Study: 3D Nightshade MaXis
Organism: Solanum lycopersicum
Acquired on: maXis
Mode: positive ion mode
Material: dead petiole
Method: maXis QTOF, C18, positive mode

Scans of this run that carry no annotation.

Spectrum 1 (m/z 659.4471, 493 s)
109.101   7 | 277.135   8 | 313.274   16 | 333.173   5 | 347.183   27 | 349.199   11 | 403.205   10 | 405.222   7 | 519.366   8 | 589.418   8 | 657.428   6 | 659.448   100

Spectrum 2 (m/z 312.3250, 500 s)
310.309   19 | 312.325   100

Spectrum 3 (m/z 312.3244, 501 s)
310.308   16 | 312.324   100

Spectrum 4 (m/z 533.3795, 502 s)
221.114   16 | 222.117   3 | 255.159   2 | 260.237   2 | 277.140   8 | 313.271   3 | 531.403   2 | 533.380   100

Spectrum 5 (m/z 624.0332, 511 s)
249.183   2 | 277.179   3 | 289.940   2 | 313.273   2 | 331.953   2 | 351.956   1 | 393.968   4 | 395.966   1 | 413.976   2 | 415.970   3 | 455.987   3 | 475.990   3 | 477.988   7 | 540.004   16 | 541.005   3 | 558.014   5 | 622.030   100 | 624.031   3

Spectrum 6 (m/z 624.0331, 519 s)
269.937   1 | 289.943   1 | 291.936   1 | 313.274   1 | 331.954   2 | 351.961   2 | 393.969   4 | 395.967   1 | 413.975   2 | 415.971   3 | 455.986   2 | 475.992   4 | 477.987   4 | 540.005   13 | 541.008   1 | 558.013   5 | 622.029   100 | 624.036   2

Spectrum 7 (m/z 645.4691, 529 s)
195.134   5 | 277.139   10 | 333.205   16 | 335.219   9 | 389.231   15 | 391.239   6 | 519.366   28 | 520.365   14 | 531.408   20 | 532.408   6 | 533.378   24 | 643.450   22 | 645.467   100

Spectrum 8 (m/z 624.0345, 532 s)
269.935   1 | 291.193   1 | 291.939   2 | 313.272   2 | 331.951   3 | 351.959   2 | 353.954   2 | 393.968   4 | 413.976   2 | 415.970   3 | 455.984   3 | 475.993   4 | 477.987   6 | 540.004   12 | 541.010   2 | 558.014   5 | 622.029   100 | 624.033   3

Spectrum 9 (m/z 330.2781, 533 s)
165.115   10 | 207.122   4 | 330.277   100

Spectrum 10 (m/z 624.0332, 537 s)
245.938   2 | 289.943   2 | 291.941   2 | 313.272   2 | 331.951   2 | 351.957   3 | 353.956   2 | 393.970   5 | 413.974   3 | 415.973   2 | 455.987   4 | 475.990   3 | 477.990   7 | 540.004   15 | 541.005   3 | 558.016   5 | 622.029   100 | 624.032   3

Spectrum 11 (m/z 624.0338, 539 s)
247.937   1 | 289.944   1 | 291.936   2 | 311.948   2 | 331.952   3 | 351.960   2 | 353.953   2 | 393.970   4 | 413.976   3 | 415.969   3 | 455.985   3 | 475.992   4 | 477.991   6 | 540.005   13 | 541.005   2 | 558.015   6 | 622.029   100 | 624.031   2

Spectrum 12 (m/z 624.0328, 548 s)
289.939   2 | 329.959   2 | 333.947   2 | 351.961   2 | 393.972   4 | 413.974   2 | 415.973   5 | 416.952   1 | 455.987   3 | 457.982   2 | 475.991   4 | 476.994   1 | 477.989   5 | 540.007   15 | 541.004   3 | 558.015   5 | 622.029   100 | 624.035   4
